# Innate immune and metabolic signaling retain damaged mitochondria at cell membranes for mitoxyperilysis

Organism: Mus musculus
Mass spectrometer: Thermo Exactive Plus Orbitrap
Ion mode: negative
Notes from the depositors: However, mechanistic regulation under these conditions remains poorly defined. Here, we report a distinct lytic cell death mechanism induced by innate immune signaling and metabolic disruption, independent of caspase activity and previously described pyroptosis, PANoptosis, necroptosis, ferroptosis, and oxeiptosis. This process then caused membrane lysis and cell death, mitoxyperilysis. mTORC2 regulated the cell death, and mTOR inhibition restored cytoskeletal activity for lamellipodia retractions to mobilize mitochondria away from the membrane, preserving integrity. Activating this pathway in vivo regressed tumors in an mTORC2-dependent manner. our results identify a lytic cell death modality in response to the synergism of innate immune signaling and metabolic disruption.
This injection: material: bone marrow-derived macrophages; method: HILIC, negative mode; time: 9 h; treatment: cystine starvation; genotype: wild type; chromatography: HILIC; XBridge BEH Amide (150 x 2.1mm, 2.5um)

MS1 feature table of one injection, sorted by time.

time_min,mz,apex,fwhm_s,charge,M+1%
4.60,149.0608,7.8e5,10,1,7
4.60,339.3269,5.5e5,10,1,21
4.60,136.9914,4.0e5,15,-,-
4.60,228.0700,3.8e5,10,1,8
4.60,182.0459,2.4e5,15,1,6
4.60,325.3111,2.2e5,13,1,21
4.60,213.1860,1.8e5,28,-,-
4.60,113.0608,1.3e5,10,-,-
4.60,174.0230,1.2e5,10,-,-
4.60,239.2014,9.1e4,25,1,15
4.60,166.0404,8.3e4,13,-,-
4.60,167.0019,8.1e4,13,-,-
4.60,165.0194,6.1e4,15,-,-
4.60,164.9862,5.9e4,10,-,-
4.60,235.1008,5.0e4,10,-,-
4.60,97.0658,4.1e4,10,-,-
4.60,211.1702,3.8e4,23,-,-
4.60,86.0244,3.4e4,20,-,-
4.64,133.9918,6.3e5,13,1,2
4.64,199.1704,5.6e5,18,1,8
4.64,241.9962,4.4e5,23,-,-
4.64,217.1081,4.3e5,13,1,8
4.64,249.1528,2.7e5,10,-,-
4.64,311.2954,2.5e5,13,1,20
4.64,434.2371,2.4e5,10,1,21
4.64,242.9944,1.5e5,23,2,17
4.64,197.1546,1.3e5,13,-,-
4.64,199.0281,9.3e4,20,-,-
4.64,242.4977,6.1e4,20,-,-
4.64,472.3464,6.0e4,10,-,-
4.64,80.9649,5.8e4,15,-,-
4.64,120.9601,4.9e4,10,-,-
4.64,483.1691,4.6e4,10,-,-
4.64,446.3308,3.6e4,10,-,-
4.69,449.1736,6.8e5,13,1,25
4.69,197.0490,6.3e5,13,1,5
4.69,127.0401,9.8e4,18,-,-
4.69,410.2370,9.3e4,10,-,-
4.69,83.0500,6.3e4,15,-,-
4.69,297.2796,5.6e4,20,1,22
4.69,412.2525,4.6e4,10,-,-
4.69,329.2486,4.2e4,15,1,19
4.69,436.2526,4.2e4,10,-,-
4.69,221.0669,4.1e4,10,-,-
4.69,476.1922,3.5e4,10,-,-
4.69,305.2484,3.2e4,15,-,-
4.73,390.2684,7.4e5,10,1,18
4.73,697.4712,3.1e5,10,1,47
4.73,386.2370,1.4e5,13,1,21
4.73,303.2327,1.2e5,15,1,23
4.73,155.1442,1.0e5,13,-,-
4.73,164.0176,8.8e4,10,-,-
4.73,183.0332,6.3e4,25,-,-
4.73,139.9989,5.6e4,20,-,-
4.73,195.0662,5.5e4,13,-,-
4.73,94.9904,4.1e4,13,-,-
4.73,567.5362,4.1e4,15,1,31
4.73,227.1289,3.1e4,15,-,-
4.77,281.2485,6.8e5,18,1,16
4.77,362.2370,6.7e5,13,1,17
4.77,360.2214,2.8e5,13,1,21
4.77,213.0768,2.3e5,13,-,-
4.77,125.9288,1.9e5,176,-,-
4.77,197.0585,1.6e5,10,-,-
4.77,173.0141,7.7e4,10,-,-
4.77,135.0451,5.7e4,13,-,-
4.77,169.0870,4.4e4,15,-,-
4.77,175.0112,4.4e4,15,-,-
4.81,269.2483,3.7e5,18,1,17
4.81,140.9864,2.5e5,13,-,-
4.81,138.0197,2.0e5,20,1,6
4.81,182.9886,1.2e5,18,-,-
4.81,154.0146,8.4e4,15,-,-
4.81,233.0277,6.9e4,28,1,14
4.81,669.4380,6.7e4,10,1,45
4.81,112.9880,5.2e4,38,-,-
4.81,126.9050,4.8e4,43,-,-
4.81,160.8679,4.0e4,23,-,-
4.81,247.1913,3.8e4,10,-,-
4.85,137.0244,9.0e5,23,1,4
4.85,121.0295,6.6e5,15,1,4
4.85,229.0386,4.3e5,13,1,6
4.85,112.9856,1.9e5,23,-,-
4.85,253.2172,1.6e5,18,1,21
4.85,334.2056,1.5e5,10,1,14
4.85,193.0903,1.2e5,13,-,-
4.85,215.0513,1.0e5,38,-,-
4.85,158.8709,9.2e4,23,-,-
4.85,327.2328,7.0e4,15,1,18
4.85,539.5037,6.4e4,13,1,46
4.85,325.1423,6.1e4,18,1,14
4.85,279.2328,5.2e4,18,1,23
4.85,138.9706,4.4e4,28,-,-
4.85,287.1053,3.8e4,10,-,-
4.85,206.9750,3.8e4,10,-,-
4.85,319.2406,3.4e4,15,-,-
4.85,427.2382,3.1e4,15,-,-
4.89,307.0975,8.1e5,10,1,16
4.89,185.0125,1.2e5,20,-,-
4.89,511.4726,7.5e4,18,1,49
4.94,155.0463,5.2e5,10,1,4
4.94,146.9660,1.3e5,20,-,-
4.94,286.0751,4.1e4,20,-,-
4.94,267.1114,3.9e4,13,-,-
5.02,341.1373,4.0e5,10,1,12
5.02,241.2172,1.5e5,41,1,15
5.02,341.1735,8.9e4,20,1,12
5.02,368.1563,7.3e4,13,-,-
5.02,305.1603,4.4e4,13,-,-
5.02,399.2154,4.0e4,20,1,26
5.06,227.2017,7.6e5,13,1,12
5.06,194.0128,4.8e4,13,-,-
5.06,179.0748,4.8e4,15,-,-
5.10,426.2343,8.0e4,23,-,-
5.10,119.9760,3.9e4,30,-,-
5.19,100.0040,7.4e5,7,-,-
5.22,155.0715,1.1e6,9,-,-
5.22,99.0452,1.0e6,11,-,-
5.22,183.1026,1.0e6,12,-,-
5.22,185.1546,9.9e5,14,-,-
5.22,215.0926,9.7e5,12,-,-
5.22,239.0593,9.4e5,7,-,-
5.22,145.0507,9.4e5,9,-,-
5.22,227.1288,8.9e5,9,-,-
5.22,155.1077,8.9e5,11,-,-
5.22,127.0400,8.8e5,12,-,-
5.22,259.1566,8.7e5,12,-,-
5.22,213.1496,8.4e5,9,-,-
5.22,215.1288,8.3e5,7,-,-
5.22,197.0819,8.2e5,14,-,-
5.22,199.1340,7.9e5,9,-,-
5.22,111.0452,7.6e5,11,-,-
5.22,231.1238,7.5e5,11,-,-
5.22,245.1405,7.3e5,12,-,-
5.22,241.9964,7.2e5,9,-,-
5.22,117.0347,7.1e5,7,-,-
5.22,199.1704,6.7e5,16,-,-
5.22,489.2124,6.3e5,9,-,-
5.22,127.0765,6.3e5,7,-,-
5.22,147.0123,6.2e5,7,-,-
5.22,187.0612,6.2e5,12,-,-
5.22,141.0921,5.7e5,9,-,-
5.22,229.1079,5.5e5,12,-,-
5.22,243.1237,5.4e5,7,-,-
5.22,113.0608,5.4e5,11,-,-
5.22,153.0920,5.3e5,14,-,-
5.22,137.9867,5.2e5,14,-,-
5.22,213.0768,4.8e5,11,-,-
5.22,211.1340,4.7e5,9,-,-
5.22,79.9570,4.5e5,12,-,-
5.22,227.1654,4.4e5,11,-,-
5.22,113.0244,4.1e5,14,-,-
5.22,227.0926,4.1e5,11,-,-
5.22,273.1343,4.0e5,11,-,-
5.22,241.1446,3.9e5,14,-,-
5.22,257.1393,3.8e5,9,-,-
5.22,75.0084,3.7e5,29,-,-
5.22,71.0134,3.1e5,21,-,-
5.22,241.1808,3.0e5,9,-,-
5.26,843.5439,1.1e6,7,1,56
5.26,265.0747,7.3e5,16,-,-
5.26,281.2483,6.7e5,34,-,-
5.26,440.1826,6.0e5,11,-,-
5.26,111.0088,3.3e5,11,-,-
5.26,289.1224,2.1e5,9,-,-
5.26,265.1477,1.6e5,24,-,-
5.26,158.9392,1.5e5,19,-,-
5.26,281.0592,1.0e5,16,-,-
5.30,307.0977,8.7e5,14,1,16
5.30,372.2142,7.9e5,7,-,-
5.30,812.5486,7.0e5,7,-,-
5.30,847.5397,6.6e5,7,1,48
5.30,72.9927,6.6e5,17,-,-
5.30,204.0666,6.3e5,12,-,-
5.30,114.0383,5.0e5,14,-,-
5.30,325.1843,4.1e5,19,-,-
5.30,406.1984,3.6e5,10,-,-
5.30,311.1686,3.6e5,21,-,-
5.30,135.9451,3.5e5,29,-,-
5.30,97.0659,3.5e5,16,-,-
5.30,134.8650,3.4e5,27,-,-
5.30,341.1970,3.0e5,21,-,-
5.30,784.5173,2.8e5,10,-,-
5.30,374.1757,2.7e5,10,-,-
5.30,118.9269,2.4e5,29,-,-
5.30,339.1999,2.2e5,21,-,-
5.30,176.0564,2.1e5,10,-,-
5.30,832.5119,2.1e5,7,-,-
5.30,174.0232,2.0e5,15,-,-
5.30,782.5007,2.0e5,10,-,-
5.30,339.3269,1.9e5,12,-,-
5.30,269.2483,1.6e5,24,-,-
5.30,96.9601,1.4e5,31,-,-
5.30,185.0458,1.2e5,14,-,-
5.30,139.9989,1.1e5,34,-,-
5.30,816.5800,9.8e4,10,-,-
5.30,277.1226,7.5e4,10,-,-
5.34,117.9288,1.0e6,29,-,-
5.34,60.0167,1.0e6,24,-,-
5.34,117.0558,1.0e6,14,-,-
